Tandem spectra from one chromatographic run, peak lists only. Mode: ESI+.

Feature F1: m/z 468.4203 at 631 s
63.883(25)
67.055(17)
69.071(67)
81.070(100)
84.081(58)
93.070(20)
95.086(52)
96.081(12)
105.070(13)
107.086(33)
109.102(31)
119.086(13)
121.101(25)
123.117(15)
135.117(19)
149.132(14)
152.143(22)
468.422(27)

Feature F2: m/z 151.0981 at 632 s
67.030(10)
68.033(5)
68.050(9)
69.045(9)
82.066(4)
83.061(9)
84.056(8)
97.076(4)
109.077(15)
110.072(50)
111.079(88)
124.087(17)
134.071(12)
135.092(4)
151.098(100)

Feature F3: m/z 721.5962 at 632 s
56.078(1)
57.071(1)
81.070(1)
85.077(1)
95.086(1)
121.102(1)
430.060(1)
444.888(1)
548.625(1)
632.382(1)
660.559(1)
721.596(100)

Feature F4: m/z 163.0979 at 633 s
54.035(81)
72.938(6)
80.037(5)
81.045(61)
95.061(14)
97.076(4)
112.967(5)
113.964(27)
121.064(7)
121.076(6)
122.072(92)
123.080(7)
131.974(6)
136.087(52)
140.082(6)
146.071(5)
163.098(100)

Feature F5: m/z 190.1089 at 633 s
66.034(18)
67.030(24)
80.050(32)
81.045(10)
95.061(11)
107.061(54)
108.056(23)
109.076(9)
110.072(14)
111.079(11)
122.071(21)
147.067(10)
148.087(86)
149.082(100)
150.090(36)
163.098(19)
173.082(19)
190.108(73)

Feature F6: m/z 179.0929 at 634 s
56.014(55)
68.050(6)
95.061(28)
96.056(7)
97.040(33)
97.076(9)
109.076(5)
110.072(15)
112.087(6)
120.056(6)
136.087(25)
137.082(100)
137.106(6)
138.102(16)
155.974(6)
161.082(6)
162.103(11)
179.093(17)

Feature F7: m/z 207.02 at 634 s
95.061(5)
115.964(100)
133.975(20)
137.082(16)
165.113(4)
179.093(4)

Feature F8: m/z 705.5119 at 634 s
56.027(1)
81.070(1)
109.101(1)
123.117(1)
134.857(1)
270.181(1)
344.422(1)
380.783(1)
492.801(1)
510.925(1)
677.020(1)
705.508(100)

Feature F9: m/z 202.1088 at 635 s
64.066(5)
79.030(5)
93.045(6)
120.056(18)
121.064(5)
134.071(5)
161.082(100)
162.088(5)
179.092(6)
202.109(15)

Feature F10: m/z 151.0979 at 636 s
63.913(6)
67.030(10)
68.033(5)
68.050(11)
69.045(11)
82.066(5)
83.061(7)
84.056(7)
95.061(3)
97.076(4)
109.076(16)
110.072(51)
111.079(84)
123.092(4)
124.087(17)
134.071(13)
151.098(100)

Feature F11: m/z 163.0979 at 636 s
54.035(89)
63.921(5)
72.938(6)
81.045(68)
95.061(12)
97.076(5)
112.967(5)
113.964(22)
121.064(7)
121.076(7)
122.072(96)
123.080(8)
131.975(5)
136.087(50)
140.082(6)
146.071(6)
163.098(100)

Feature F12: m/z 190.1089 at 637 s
66.034(20)
67.030(18)
80.050(28)
81.045(10)
95.061(11)
107.061(55)
108.056(22)
110.072(9)
122.071(20)
124.087(9)
147.067(11)
148.087(78)
149.082(100)
150.090(42)
163.098(22)
167.007(10)
173.082(21)
190.108(63)

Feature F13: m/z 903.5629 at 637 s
459.217(27)
460.225(100)
461.232(32)
473.235(16)
492.252(68)
493.254(14)
505.220(32)
515.244(10)
519.238(61)
520.245(26)
533.254(22)
547.271(20)
575.266(10)
593.275(15)
606.282(15)
635.286(19)
825.531(24)
826.536(10)

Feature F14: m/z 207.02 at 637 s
95.061(5)
115.964(100)
133.975(20)
137.082(18)

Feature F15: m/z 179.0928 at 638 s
56.014(55)
68.050(8)
95.061(28)
96.056(5)
97.040(31)
97.076(8)
110.072(15)
112.087(7)
120.056(7)
122.072(6)
136.087(23)
137.082(100)
137.106(7)
138.102(15)
155.975(10)
161.082(8)
162.102(16)
179.093(22)

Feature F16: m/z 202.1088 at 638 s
79.030(6)
93.045(6)
120.056(17)
121.064(6)
134.071(5)
161.082(100)
162.090(5)
179.093(5)
202.109(17)

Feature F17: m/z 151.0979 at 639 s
67.030(9)
68.033(4)
68.050(9)
69.045(9)
82.066(4)
83.061(8)
84.056(7)
95.061(4)
109.076(16)
110.072(47)
110.083(6)
111.079(87)
124.087(15)
134.071(10)
151.098(100)

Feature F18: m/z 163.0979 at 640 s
54.035(83)
63.922(6)
72.938(5)
80.038(5)
81.045(66)
95.061(13)
97.076(6)
112.967(4)
113.964(22)
121.064(8)
121.076(5)
122.071(99)
123.079(6)
131.974(5)
136.087(54)
140.082(5)
146.071(5)
163.098(100)

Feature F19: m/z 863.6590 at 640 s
89.060(5)
379.244(18)
435.271(10)
439.265(17)
803.636(100)
804.639(34)
863.660(47)

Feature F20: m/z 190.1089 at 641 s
66.034(14)
67.030(25)
80.050(29)
95.061(10)
107.061(62)
108.056(28)
109.076(9)
110.072(17)
111.080(14)
122.072(21)
132.055(8)
147.066(11)
148.087(94)
149.082(100)
150.090(45)
163.097(24)
173.082(25)
190.108(82)

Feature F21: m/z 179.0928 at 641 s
56.014(69)
68.050(6)
95.061(30)
96.056(5)
97.040(39)
97.076(10)
110.072(16)
111.092(5)
112.087(7)
120.056(7)
136.087(26)
137.082(100)
137.107(6)
138.102(14)
155.975(8)
161.081(6)
162.102(12)
179.093(23)

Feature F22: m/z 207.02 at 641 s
112.087(4)
115.964(100)
133.975(23)
137.082(17)
165.113(5)

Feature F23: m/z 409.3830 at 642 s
69.070(21)
81.070(50)
95.086(100)
107.086(26)
109.101(85)
119.086(16)
121.101(37)
123.117(45)
135.117(36)
137.133(51)
147.117(20)
149.132(43)
163.148(26)
177.163(15)
191.179(21)
203.179(19)
231.211(15)
308.808(22)

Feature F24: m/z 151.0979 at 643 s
67.030(10)
68.033(4)
68.050(10)
69.045(11)
82.066(5)
83.061(7)
84.056(8)
109.076(14)
110.072(47)
111.079(87)
124.087(16)
134.071(12)
151.098(100)

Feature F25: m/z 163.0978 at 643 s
54.035(77)
72.938(5)
80.037(4)
81.045(58)
82.053(4)
95.061(13)
97.076(5)
112.967(4)
113.964(20)
121.063(7)
121.076(8)
122.071(88)
123.080(6)
131.974(4)
136.087(49)
140.082(4)
146.071(5)
163.098(100)

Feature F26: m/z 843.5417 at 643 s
477.265(5)
491.206(9)
492.211(6)
501.230(5)
503.244(100)
504.247(18)
521.255(28)
522.257(6)
537.248(7)
565.244(32)
566.248(7)

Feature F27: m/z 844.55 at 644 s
477.266(5)
491.206(8)
492.213(8)
503.244(100)
504.248(55)
505.252(6)
521.255(27)
522.258(16)
537.251(5)
565.245(29)
566.248(18)

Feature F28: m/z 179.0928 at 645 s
56.014(66)
63.883(13)
68.050(6)
95.061(28)
96.056(5)
97.040(40)
97.076(7)
110.072(13)
112.088(5)
120.056(6)
136.087(20)
137.082(100)
137.106(6)
138.103(15)
155.975(7)
161.082(6)
162.102(9)
179.093(23)

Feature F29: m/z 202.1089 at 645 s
79.029(5)
93.045(6)
102.092(5)
120.056(18)
121.064(5)
134.071(6)
161.082(100)
162.087(5)
179.092(6)
202.108(19)

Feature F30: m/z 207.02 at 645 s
115.964(100)
133.975(21)
137.082(16)
179.093(4)

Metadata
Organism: Euphorbiaceae
Instrument: Q-Exactive Plus
Preparation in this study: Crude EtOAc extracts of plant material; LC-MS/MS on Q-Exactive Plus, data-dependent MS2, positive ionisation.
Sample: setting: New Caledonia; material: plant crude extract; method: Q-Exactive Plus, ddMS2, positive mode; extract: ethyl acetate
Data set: New Caledonian Euphorbiaceae part2
